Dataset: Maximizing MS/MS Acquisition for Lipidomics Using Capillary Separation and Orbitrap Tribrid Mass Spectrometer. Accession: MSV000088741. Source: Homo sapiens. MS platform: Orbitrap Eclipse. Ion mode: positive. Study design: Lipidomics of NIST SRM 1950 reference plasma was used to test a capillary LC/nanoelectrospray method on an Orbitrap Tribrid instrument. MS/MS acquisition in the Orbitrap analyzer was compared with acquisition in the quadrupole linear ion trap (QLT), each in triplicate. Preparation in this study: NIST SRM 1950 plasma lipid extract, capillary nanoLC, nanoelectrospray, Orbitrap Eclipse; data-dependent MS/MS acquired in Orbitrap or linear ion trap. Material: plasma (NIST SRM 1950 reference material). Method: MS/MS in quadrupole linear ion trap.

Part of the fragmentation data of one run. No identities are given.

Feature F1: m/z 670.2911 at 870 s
523.1910 : 31
525.2510 : 15
541.0970 : 12
551.2310 : 23
579.2590 : 100
581.2241 : 37
597.2980 : 85
607.2700 : 23
635.3370 : 67
653.3820 : 91

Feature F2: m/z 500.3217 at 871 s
74.1060 : 100
89.0480 : 33
133.0530 : 44
176.9850 : 36
353.2610 : 28
359.2961 : 81
409.2030 : 47
437.3730 : 37
447.2280 : 45
483.1520 : 45

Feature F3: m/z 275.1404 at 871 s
84.9611 : 5
95.0691 : 11
105.0350 : 100
109.1391 : 7
121.0711 : 7
135.0500 : 5
148.9570 : 6
197.0571 : 56
201.1370 : 7
257.2000 : 25

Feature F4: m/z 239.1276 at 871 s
57.0420 : 24
89.0520 : 15
91.0050 : 28
95.0750 : 18
105.0470 : 21
109.1410 : 16
119.0240 : 30
123.0540 : 20
179.1261 : 100
221.0300 : 43

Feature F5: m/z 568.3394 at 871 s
184.1131 : 100
185.0690 : 25
551.2870 : 3

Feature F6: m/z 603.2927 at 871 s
89.0570 : 36
99.0290 : 34
121.0580 : 32
133.0760 : 34
154.9330 : 67
189.1770 : 33
203.1420 : 28
269.1901 : 74
287.2220 : 100
361.2310 : 54

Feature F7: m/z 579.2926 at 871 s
81.0041 : 13
109.1010 : 20
123.1300 : 12
133.1020 : 15
154.9460 : 54
245.2461 : 15
263.3310 : 36
337.2501 : 100
523.1080 : 42
579.2960 : 77

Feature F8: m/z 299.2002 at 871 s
54.9841 : 42
56.9611 : 62
68.9670 : 59
81.0580 : 64
83.0561 : 68
95.1131 : 84
109.0860 : 54
253.1741 : 96
269.0551 : 41
281.1201 : 100

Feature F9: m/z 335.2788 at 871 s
56.9840 : 45
71.0390 : 40
81.0480 : 44
85.1011 : 82
89.0190 : 100
95.0550 : 38
109.0770 : 38
133.0700 : 43
148.9840 : 92
294.0930 : 57

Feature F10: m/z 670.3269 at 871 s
523.1851 : 31
525.2010 : 19
541.1620 : 10
551.1931 : 13
579.3051 : 100
581.3140 : 40
597.2971 : 81
607.4711 : 8
635.3950 : 75
653.3500 : 95

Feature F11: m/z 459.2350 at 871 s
73.0850 : 17
149.0161 : 55
166.9841 : 39
221.1201 : 43
224.9841 : 66
239.0480 : 68
259.0730 : 17
295.1560 : 21
299.0670 : 52
371.2000 : 100

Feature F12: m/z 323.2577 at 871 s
56.9271 : 25
80.9880 : 16
83.1080 : 12
95.1010 : 22
109.0881 : 18
121.0611 : 12
123.1090 : 22
211.0910 : 25
267.1300 : 100
305.2420 : 26

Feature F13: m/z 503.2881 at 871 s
88.1030 : 32
121.0470 : 24
123.1650 : 30
136.1060 : 100
164.9620 : 43
168.0810 : 81
218.1190 : 17
299.1940 : 14
409.1180 : 26
414.9310 : 14

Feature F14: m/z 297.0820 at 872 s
56.9110 : 22
68.9840 : 23
81.0120 : 32
83.0990 : 27
90.9620 : 41
226.1501 : 30
227.1600 : 23
227.9440 : 49
282.0651 : 49
284.0610 : 100

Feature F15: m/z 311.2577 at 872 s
56.8971 : 10
69.0500 : 9
73.0120 : 18
91.1090 : 19
109.0490 : 8
221.1431 : 81
224.9870 : 45
239.0121 : 100
251.1950 : 8
293.2260 : 14

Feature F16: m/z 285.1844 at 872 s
56.9781 : 100
69.0540 : 54
71.0280 : 57
84.0310 : 52
98.9700 : 80
109.0620 : 57
123.1100 : 57
239.0810 : 51
267.1460 : 73
268.9610 : 74

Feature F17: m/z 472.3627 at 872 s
71.0920 : 9
89.0900 : 9
103.0900 : 10
109.1300 : 19
119.0730 : 33
127.0701 : 100
132.9550 : 10
148.9721 : 17
231.1650 : 13
419.3300 : 15

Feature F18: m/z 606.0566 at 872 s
80.9660 : 7
84.0680 : 100
119.0521 : 8
123.1600 : 6
133.0630 : 12
146.0820 : 8
307.0640 : 6
439.2961 : 6
509.2510 : 8
543.6960 : 6

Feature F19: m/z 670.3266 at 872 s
524.1890 : 23
526.2010 : 15
542.2780 : 10
579.2170 : 16
580.2720 : 88
581.2271 : 10
582.2891 : 37
598.2720 : 85
636.3981 : 73
654.3021 : 100

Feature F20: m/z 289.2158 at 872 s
85.0191 : 69
95.0910 : 50
109.1301 : 35
121.1290 : 66
135.1190 : 38
215.0511 : 49
229.1640 : 53
243.1550 : 67
271.2680 : 100
272.2751 : 52

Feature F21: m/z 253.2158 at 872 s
56.9481 : 100
69.0620 : 62
81.0841 : 69
95.0950 : 99
98.9330 : 50
109.0800 : 72
119.1020 : 69
133.0640 : 53
140.9610 : 48
197.1120 : 68

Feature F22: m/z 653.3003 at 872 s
336.9991 : 8
393.1670 : 9
523.2181 : 51
525.2661 : 24
541.1670 : 12
579.2870 : 100
581.2460 : 20
597.2700 : 37
635.3190 : 27
653.3080 : 14

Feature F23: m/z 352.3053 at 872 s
57.0020 : 32
70.9900 : 27
85.1030 : 28
89.0190 : 58
99.0461 : 100
123.0630 : 13
133.1111 : 42
195.1620 : 35
334.0920 : 14
335.3140 : 19

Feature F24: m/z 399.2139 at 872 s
54.8921 : 31
71.0340 : 24
83.0810 : 41
85.0490 : 28
101.1171 : 48
119.1330 : 32
199.0571 : 100
213.0710 : 34
299.2210 : 25
315.1410 : 29

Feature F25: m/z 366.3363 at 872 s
56.9341 : 14
70.9621 : 13
81.0360 : 12
83.0970 : 10
85.1220 : 10
95.0581 : 22
109.0030 : 9
123.1471 : 7
149.0430 : 10
307.3430 : 100

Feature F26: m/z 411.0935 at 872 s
56.9040 : 57
71.0900 : 36
85.0940 : 50
89.0720 : 36
123.0250 : 42
133.0180 : 100
183.9680 : 68
370.0811 : 36
394.2520 : 54
395.3521 : 41

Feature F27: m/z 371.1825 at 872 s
71.0800 : 26
72.9781 : 48
90.9940 : 57
101.0380 : 43
111.0311 : 74
129.0401 : 100
147.0540 : 44
285.0490 : 88
355.0700 : 30
371.1780 : 40

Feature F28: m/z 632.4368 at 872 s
89.1020 : 100
120.9690 : 16
125.0450 : 22
131.1160 : 16
133.1060 : 100
165.1301 : 16
177.1320 : 35
245.1400 : 16
289.0520 : 70
537.2220 : 18

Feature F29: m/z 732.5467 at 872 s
73.0950 : 22
89.1001 : 87
97.0111 : 10
132.9951 : 100
176.9590 : 18
183.9431 : 37
416.2310 : 9
428.2740 : 8
547.3640 : 15
624.4360 : 11

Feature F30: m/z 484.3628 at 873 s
85.0530 : 25
89.0920 : 48
123.0530 : 59
132.9621 : 50
184.2140 : 22
202.1550 : 32
216.0990 : 30
284.2660 : 100
284.7650 : 24
285.1970 : 22

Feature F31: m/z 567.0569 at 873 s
184.1360 : 18
367.3580 : 10
457.2251 : 8
475.0680 : 8
485.3170 : 12
503.5350 : 8
508.0721 : 100
531.1450 : 18
549.2950 : 10
549.8621 : 53

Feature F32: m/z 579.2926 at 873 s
119.0651 : 8
133.0310 : 100
155.0390 : 11
162.0880 : 7
264.2030 : 9
279.1090 : 27
338.3260 : 24
346.2560 : 15
411.1850 : 25
524.1880 : 19

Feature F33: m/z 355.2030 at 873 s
56.9790 : 18
73.0171 : 67
91.0301 : 64
94.9711 : 13
97.1050 : 11
231.1380 : 18
249.1440 : 12
269.0090 : 20
285.1130 : 100
299.1660 : 20

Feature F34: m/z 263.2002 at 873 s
56.9650 : 20
69.0201 : 14
81.0100 : 30
95.0370 : 38
109.1190 : 25
133.0330 : 28
135.1570 : 15
149.0430 : 11
245.1751 : 17
263.1970 : 100

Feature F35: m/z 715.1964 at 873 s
110.9360 : 7
121.0471 : 100
201.0211 : 7
328.1470 : 8
385.1030 : 6
401.2981 : 7
421.2961 : 5
534.8181 : 5
697.0150 : 28
697.3201 : 30

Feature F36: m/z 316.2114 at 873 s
56.9520 : 62
95.0310 : 62
109.1001 : 53
123.1390 : 65
135.0540 : 52
216.0280 : 49
217.1310 : 82
261.2370 : 63
271.1260 : 90
299.1721 : 100

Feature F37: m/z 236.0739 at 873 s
56.9831 : 29
57.9501 : 12
77.0980 : 9
91.0170 : 12
95.0001 : 37
105.0050 : 11
140.9810 : 50
179.0621 : 9
180.0640 : 26
218.9641 : 100

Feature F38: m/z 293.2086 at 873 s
57.0270 : 33
123.0331 : 53
123.9440 : 27
160.9660 : 54
164.9900 : 15
175.1071 : 15
179.1160 : 10
197.9670 : 14
203.1030 : 35
221.0311 : 100

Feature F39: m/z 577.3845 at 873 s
89.0330 : 53
104.1140 : 46
133.0121 : 49
177.0160 : 22
184.0310 : 100
277.1891 : 22
278.1800 : 35
298.9500 : 19
312.0840 : 19
560.4330 : 21

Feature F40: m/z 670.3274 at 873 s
525.1260 : 26
565.1670 : 18
581.2620 : 85
583.2720 : 31
598.2810 : 14
599.2950 : 78
621.3810 : 15
637.2850 : 59
637.7390 : 15
655.2870 : 100

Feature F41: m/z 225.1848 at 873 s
54.9011 : 100
57.0061 : 11
69.0010 : 9
78.9790 : 12
81.0100 : 38
105.0411 : 54
109.1221 : 7
122.9930 : 5
147.0160 : 10
197.1530 : 6

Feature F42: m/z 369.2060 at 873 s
91.0320 : 7
119.1620 : 52
149.0681 : 94
167.0240 : 74
225.1310 : 6
281.0740 : 20
283.0430 : 6
299.0901 : 100
327.0230 : 96
351.1910 : 7

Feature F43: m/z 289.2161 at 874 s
57.0050 : 10
81.0290 : 12
83.0870 : 14
84.9850 : 11
94.9080 : 16
97.0460 : 13
109.1310 : 19
230.1590 : 10
270.1970 : 11
271.1880 : 100

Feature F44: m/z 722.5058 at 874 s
71.0011 : 18
86.9690 : 24
89.0500 : 100
133.0090 : 61
177.0421 : 30
184.0820 : 66
247.0721 : 18
291.2600 : 68
335.2450 : 13
705.4221 : 12

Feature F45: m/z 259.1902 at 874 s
56.9670 : 80
95.0360 : 41
101.0091 : 81
111.0600 : 47
122.9911 : 50
129.0121 : 50
175.0500 : 43
199.0440 : 40
203.0020 : 100
241.2751 : 44

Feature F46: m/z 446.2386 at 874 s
73.0810 : 25
91.0430 : 26
99.0540 : 78
119.0500 : 24
149.0781 : 17
203.2210 : 24
204.1481 : 19
342.1140 : 22
358.9740 : 40
360.0100 : 100

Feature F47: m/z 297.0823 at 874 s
54.9400 : 49
56.9950 : 65
69.0180 : 63
81.0480 : 83
83.1040 : 85
95.1141 : 100
97.1320 : 67
253.2400 : 92
268.9980 : 47
281.1841 : 93

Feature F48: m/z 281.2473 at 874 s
54.9631 : 51
57.0251 : 80
67.0320 : 46
69.0390 : 100
71.0440 : 68
81.0500 : 64
83.0650 : 61
96.9880 : 37
109.1120 : 59
267.8670 : 40

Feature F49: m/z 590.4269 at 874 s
86.0421 : 16
89.0430 : 21
133.1260 : 30
146.9960 : 53
291.3080 : 27
385.2630 : 20
407.3150 : 32
449.2961 : 13
531.2040 : 100
573.4660 : 17

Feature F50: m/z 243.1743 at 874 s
54.9040 : 42
56.9580 : 61
80.9660 : 38
95.0900 : 40
102.1170 : 100
109.0330 : 46
123.1250 : 73
135.0750 : 61
159.0130 : 58
201.1200 : 55

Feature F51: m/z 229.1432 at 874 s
54.9250 : 28
57.0171 : 20
68.9800 : 37
95.0290 : 24
100.0350 : 100
108.1140 : 42
150.9950 : 18
159.0950 : 18
173.0360 : 16
211.1640 : 17

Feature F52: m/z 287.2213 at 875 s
56.9860 : 34
69.0111 : 91
99.0471 : 72
111.1030 : 94
159.1091 : 39
161.1230 : 29
175.0460 : 61
213.1950 : 34
227.1270 : 35
269.2160 : 100

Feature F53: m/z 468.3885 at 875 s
184.0410 : 100
285.2610 : 5
450.3430 : 13

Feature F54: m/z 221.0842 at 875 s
56.9891 : 6
72.9641 : 15
75.0500 : 6
91.0451 : 13
93.0151 : 9
107.1000 : 6
121.0120 : 6
148.9211 : 100
177.0370 : 6
209.0170 : 7

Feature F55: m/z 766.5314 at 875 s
70.9621 : 40
86.9661 : 61
89.0270 : 92
133.0910 : 100
165.1520 : 31
177.2180 : 33
184.0110 : 32
191.1300 : 32
247.2250 : 94
291.0930 : 50

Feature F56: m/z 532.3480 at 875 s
70.9650 : 29
89.0441 : 86
133.0641 : 100
165.0940 : 44
177.0621 : 37
209.1390 : 29
233.2120 : 39
277.1981 : 88
403.2340 : 56
515.4250 : 54

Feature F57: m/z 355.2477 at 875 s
56.9700 : 21
72.9501 : 72
91.0181 : 61
95.0800 : 12
97.1240 : 11
231.0720 : 11
249.1570 : 11
284.9821 : 100
299.1890 : 16
337.2540 : 16

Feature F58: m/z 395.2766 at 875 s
56.9630 : 32
71.0340 : 29
85.0741 : 58
89.0360 : 100
101.0111 : 15
133.1371 : 79
149.0430 : 16
177.1180 : 19
239.1591 : 54
378.1400 : 17

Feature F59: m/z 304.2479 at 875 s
56.9620 : 10
68.9710 : 100
73.0371 : 11
81.0001 : 12
98.9250 : 15
113.0340 : 31
144.8340 : 10
174.9630 : 11
231.1740 : 11
286.0791 : 10

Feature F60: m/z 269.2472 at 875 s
54.9570 : 45
56.9600 : 45
69.0580 : 32
88.1030 : 34
91.0530 : 58
99.0650 : 100
100.0060 : 69
105.1430 : 30
158.0951 : 30
214.0280 : 29

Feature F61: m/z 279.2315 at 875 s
56.9640 : 16
57.9740 : 8
58.9550 : 4
81.0501 : 5
87.1211 : 5
101.0021 : 5
149.0320 : 100
150.0410 : 92
207.0490 : 8
262.1930 : 7

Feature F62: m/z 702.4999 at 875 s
89.0920 : 19
133.0691 : 19
177.0800 : 8
183.9651 : 9
225.1740 : 8
227.1940 : 100
241.0991 : 6
299.2720 : 4
371.8051 : 5
584.4400 : 5

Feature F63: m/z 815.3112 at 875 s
151.0720 : 20
200.1441 : 23
228.2101 : 19
280.2300 : 100
306.1130 : 35
323.9060 : 17
324.3911 : 37
428.4470 : 24
495.3420 : 17
755.6350 : 17

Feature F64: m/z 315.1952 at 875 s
54.8991 : 40
57.0161 : 48
81.0360 : 51
91.1230 : 70
92.0221 : 38
121.0230 : 81
139.0591 : 100
149.0090 : 78
203.1120 : 98
226.0350 : 45

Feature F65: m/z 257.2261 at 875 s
56.9591 : 77
57.9310 : 85
69.0590 : 60
83.0940 : 37
111.0581 : 41
139.1080 : 45
202.1501 : 37
216.2250 : 38
230.1330 : 88
240.2931 : 100

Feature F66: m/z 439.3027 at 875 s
56.9130 : 12
71.0960 : 20
85.0480 : 24
88.9911 : 100
133.1160 : 52
177.0810 : 15
184.1271 : 13
283.0590 : 27
380.2411 : 12
423.2270 : 14

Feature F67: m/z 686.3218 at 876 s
393.1601 : 5
509.1471 : 28
539.2090 : 9
565.2971 : 100
566.2880 : 10
581.3270 : 5
595.2150 : 9
613.2890 : 34
621.2690 : 54
669.3080 : 34

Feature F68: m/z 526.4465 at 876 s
87.0320 : 8
89.0860 : 16
100.1070 : 15
133.0450 : 13
184.0990 : 12
309.1580 : 8
326.3400 : 27
366.3181 : 24
386.3670 : 13
426.4230 : 100

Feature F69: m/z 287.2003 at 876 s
69.0900 : 32
99.0080 : 49
111.1350 : 34
121.0800 : 16
123.1641 : 15
175.0320 : 19
181.0390 : 15
227.1250 : 18
269.1451 : 58
287.1981 : 100

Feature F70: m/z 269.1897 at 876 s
54.9221 : 34
56.9940 : 9
68.9760 : 9
81.0230 : 10
83.1081 : 9
95.0891 : 8
99.0080 : 100
109.0800 : 9
123.1160 : 7
213.0900 : 19

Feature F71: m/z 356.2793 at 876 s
56.9870 : 45
72.9860 : 44
91.0520 : 38
121.1090 : 45
133.0080 : 19
165.0670 : 47
227.0650 : 58
285.8550 : 38
286.1591 : 30
356.2810 : 100

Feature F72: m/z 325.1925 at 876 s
56.9871 : 14
69.0930 : 4
82.9660 : 4
97.0450 : 3
109.1340 : 4
123.0580 : 3
213.0450 : 23
269.0811 : 100
289.2230 : 4
307.2440 : 7

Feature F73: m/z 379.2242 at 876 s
57.0230 : 9
88.9770 : 8
133.0381 : 7
149.0030 : 12
208.9971 : 9
250.1380 : 7
267.0680 : 13
323.1471 : 19
361.1620 : 10
379.2220 : 100

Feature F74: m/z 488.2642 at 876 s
89.0410 : 100
119.1370 : 77
121.0861 : 39
133.0710 : 99
165.0730 : 60
177.1221 : 38
233.2160 : 30
277.1750 : 84
359.1891 : 95
471.3850 : 65

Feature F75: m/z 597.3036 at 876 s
81.0321 : 5
107.1310 : 3
154.8870 : 17
245.0690 : 4
263.1841 : 9
317.0590 : 4
337.3120 : 100
523.2291 : 7
541.1641 : 4
579.2800 : 6

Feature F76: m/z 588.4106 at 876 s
85.0510 : 19
87.0711 : 21
89.0701 : 100
132.9940 : 93
134.0810 : 19
164.9930 : 26
177.1531 : 23
289.2180 : 48
553.4681 : 21
571.3541 : 29

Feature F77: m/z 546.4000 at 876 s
89.1050 : 28
119.0650 : 100
120.0990 : 26
133.0641 : 43
165.1320 : 11
184.0641 : 55
247.2710 : 21
291.2140 : 35
403.1851 : 12
528.4940 : 12

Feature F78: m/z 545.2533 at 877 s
104.0910 : 4
119.0851 : 100
133.0570 : 16
184.0090 : 17
185.0260 : 4

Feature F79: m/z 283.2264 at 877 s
54.9530 : 11
88.1060 : 36
142.0950 : 100

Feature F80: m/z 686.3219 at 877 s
510.1291 : 19
540.1320 : 5
565.2930 : 19
566.2440 : 100
567.2490 : 7
596.2211 : 9
613.2610 : 7
614.2501 : 35
622.3280 : 59
670.3381 : 46

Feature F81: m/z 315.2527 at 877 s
54.9230 : 30
56.9411 : 35
81.0181 : 35
91.0260 : 44
92.0300 : 32
121.0981 : 76
139.1130 : 76
149.0350 : 48
203.0590 : 76
315.2491 : 100

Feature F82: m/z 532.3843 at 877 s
89.0420 : 90
133.0901 : 100
165.0430 : 37
221.0800 : 67
225.0110 : 50
239.0010 : 68
277.2520 : 45
278.2170 : 41
404.1780 : 49
516.3640 : 49

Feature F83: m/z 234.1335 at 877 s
54.9831 : 19
57.0140 : 23
83.0140 : 18
89.0300 : 12
101.0501 : 18
110.9710 : 51
129.1470 : 17
154.9080 : 79
173.0851 : 100
217.0440 : 100

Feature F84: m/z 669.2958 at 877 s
159.0580 : 10
174.1230 : 11
383.2111 : 9
393.1050 : 15
509.1841 : 49
557.1860 : 22
565.2410 : 100
566.2020 : 20
613.2581 : 48
621.3051 : 13

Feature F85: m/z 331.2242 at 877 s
56.9870 : 17
91.0201 : 16
95.0530 : 12
99.0140 : 100
108.0300 : 31
123.1251 : 17
148.9381 : 14
228.9310 : 18
271.0270 : 27
313.3320 : 13

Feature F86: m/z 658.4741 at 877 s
88.9760 : 17
133.0341 : 13
177.1210 : 6
227.1360 : 100
641.3810 : 4

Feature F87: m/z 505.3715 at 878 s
58.9680 : 44
86.9960 : 26
121.0290 : 26
123.0700 : 18
138.0771 : 35
168.1190 : 42
408.4990 : 23
411.0750 : 19
469.3351 : 100
487.2010 : 22

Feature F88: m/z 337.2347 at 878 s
57.0200 : 69
81.0080 : 64
83.0571 : 70
95.0401 : 64
109.0770 : 43
149.0540 : 32
249.1461 : 34
277.0941 : 53
281.1371 : 100
319.2361 : 85

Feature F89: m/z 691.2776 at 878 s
170.0861 : 5
471.1330 : 12
604.1490 : 4
643.2971 : 24
644.2770 : 100
676.3881 : 3

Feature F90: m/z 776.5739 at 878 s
70.9721 : 17
85.0590 : 15
89.0881 : 100
123.0600 : 14
132.9630 : 68
177.1100 : 29
183.2200 : 22
201.1321 : 23
601.4301 : 19
764.2131 : 16

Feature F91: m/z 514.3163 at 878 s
88.0971 : 25
89.0150 : 14
100.0800 : 100
101.9671 : 12
119.0970 : 26
133.0340 : 22
285.0220 : 13
310.2020 : 24
407.2340 : 12
415.2170 : 20

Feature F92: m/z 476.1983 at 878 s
102.0940 : 34
148.9810 : 31
202.1320 : 100
227.1980 : 34
284.1731 : 39
284.7110 : 55
334.9490 : 33
372.0130 : 38
384.7530 : 35
461.2660 : 33

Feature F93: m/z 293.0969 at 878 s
56.9370 : 3
95.1220 : 5
101.0820 : 12
109.0431 : 5
122.9970 : 100
148.9680 : 16
197.1160 : 14
201.1560 : 4
257.2751 : 6
275.3200 : 5

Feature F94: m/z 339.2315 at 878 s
56.9680 : 12
69.0721 : 11
95.0230 : 10
97.0400 : 8
109.0870 : 10
111.0670 : 7
121.0311 : 7
175.1171 : 7
283.2080 : 100
321.2290 : 11

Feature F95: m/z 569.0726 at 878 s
184.0090 : 100
185.0630 : 24
490.0901 : 3

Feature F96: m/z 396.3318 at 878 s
57.0160 : 53
71.0900 : 46
83.0260 : 17
85.0870 : 43
89.0210 : 100
133.0720 : 83
195.1381 : 14
239.1780 : 38
378.1261 : 16
379.2511 : 34

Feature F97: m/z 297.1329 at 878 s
56.9590 : 60
69.0070 : 44
73.0300 : 45
81.0510 : 35
94.9820 : 39
133.0161 : 86
227.0011 : 100
279.2570 : 34
280.9910 : 58
282.9800 : 68

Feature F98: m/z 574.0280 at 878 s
119.0830 : 100
133.0620 : 50
216.1640 : 39
228.0260 : 51
244.9240 : 34
371.0980 : 42
431.3100 : 36
487.9920 : 37
556.2701 : 36
564.5760 : 37

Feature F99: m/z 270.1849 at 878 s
54.9650 : 62
57.0241 : 48
69.0851 : 42
81.0161 : 27
88.0990 : 30
90.9530 : 27
99.0130 : 100
100.0890 : 38
158.0870 : 36
213.9670 : 34

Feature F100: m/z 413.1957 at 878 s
111.0650 : 13
119.0991 : 26
123.0370 : 10
133.0290 : 100
135.0401 : 9
301.1600 : 19
312.1700 : 15
313.3130 : 36
327.2380 : 10
395.2330 : 11

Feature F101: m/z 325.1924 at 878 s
57.0180 : 32
58.9780 : 46
71.0720 : 16
88.9380 : 18
121.0470 : 23
183.0350 : 26
214.1251 : 15
270.1480 : 100
284.2250 : 31
308.2210 : 30

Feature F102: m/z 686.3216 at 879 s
87.0740 : 9
89.0551 : 98
133.0921 : 100
177.1440 : 39
503.3300 : 36
566.1970 : 11
567.2320 : 32
615.2930 : 9
623.3010 : 17
671.2941 : 18

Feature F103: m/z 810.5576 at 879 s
86.9770 : 23
89.0170 : 67
133.0810 : 100
142.1601 : 27
176.9380 : 21
183.8170 : 44
184.1450 : 48
247.1340 : 31
289.3160 : 20
291.2900 : 56

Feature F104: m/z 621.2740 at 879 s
337.0440 : 5
393.1010 : 7
453.0800 : 6
509.1581 : 37
565.2640 : 100

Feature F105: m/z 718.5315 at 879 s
70.9200 : 26
83.0161 : 17
85.0690 : 24
89.0900 : 100
133.1031 : 97
137.1531 : 18
176.9380 : 32
183.9551 : 38
202.1241 : 33
309.3240 : 28

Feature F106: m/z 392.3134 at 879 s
57.0121 : 99
71.0760 : 100
83.0291 : 59
85.0140 : 93
88.9890 : 72
133.0250 : 38
148.9680 : 42
336.8580 : 65
337.1931 : 78
375.2671 : 42

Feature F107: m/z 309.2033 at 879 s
57.0070 : 28
58.9791 : 100
81.0860 : 10
83.0640 : 11
85.1051 : 11
95.0510 : 10
109.1220 : 10
122.9960 : 34
253.1150 : 30
291.2401 : 15

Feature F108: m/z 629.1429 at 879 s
122.9721 : 100
155.0511 : 8
173.0420 : 6
202.0370 : 8
245.0530 : 35
285.0720 : 6
301.1121 : 8
373.0090 : 6
410.9741 : 6
551.0430 : 40

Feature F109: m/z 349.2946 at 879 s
57.0340 : 100
71.0031 : 67
82.9501 : 52
85.0730 : 85
89.0630 : 43
95.0320 : 28
133.0270 : 25
147.0511 : 73
148.8990 : 53
237.1491 : 25

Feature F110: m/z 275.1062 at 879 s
56.9930 : 11
85.0711 : 12
95.1310 : 15
104.9970 : 100
123.1530 : 10
149.1030 : 9
197.0510 : 49
201.1200 : 13
257.1860 : 30
275.1081 : 99

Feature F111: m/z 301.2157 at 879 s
95.0590 : 22
109.1141 : 23
133.1050 : 75
159.0620 : 32
173.0571 : 100
213.0811 : 19
242.0150 : 27
255.1360 : 33
282.9771 : 23
283.3090 : 21

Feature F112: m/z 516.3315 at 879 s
85.0880 : 4
86.1071 : 12
89.0260 : 4
104.1251 : 62
119.1520 : 11
132.9580 : 4
135.0381 : 4
146.9951 : 14
311.2230 : 13
457.2631 : 100

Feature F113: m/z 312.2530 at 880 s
57.0061 : 100
89.0331 : 32
121.0581 : 62
165.0781 : 27
183.0611 : 77
221.0640 : 22
222.2130 : 25
239.0410 : 22
240.0210 : 52
255.2341 : 28

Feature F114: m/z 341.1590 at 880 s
54.9621 : 20
66.9961 : 54
73.0230 : 100
85.0260 : 27
91.0291 : 90
95.0291 : 27
99.0110 : 100
113.1161 : 25
285.1721 : 33
324.9720 : 49

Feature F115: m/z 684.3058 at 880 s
73.0690 : 18
90.9950 : 14
119.0460 : 34
221.0010 : 13
238.9760 : 29
355.0900 : 52
358.9810 : 100
429.1711 : 76
565.2120 : 94
621.3541 : 90

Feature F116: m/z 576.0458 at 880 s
69.0780 : 29
71.0080 : 10
89.1230 : 26
112.0661 : 35
130.0820 : 100
133.0190 : 35
142.0621 : 10
177.1221 : 13
233.1991 : 11
277.2520 : 27

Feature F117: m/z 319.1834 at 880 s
81.0741 : 32
95.0480 : 31
99.0200 : 45
121.0780 : 39
135.0770 : 18
149.1271 : 24
163.9691 : 79
165.0040 : 100
225.0550 : 21
301.2370 : 28

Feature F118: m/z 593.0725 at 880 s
69.0220 : 30
84.0060 : 15
112.0980 : 38
130.0641 : 100
285.0721 : 9
306.7340 : 7
371.0850 : 8
426.6810 : 6
549.5151 : 7
576.0270 : 92
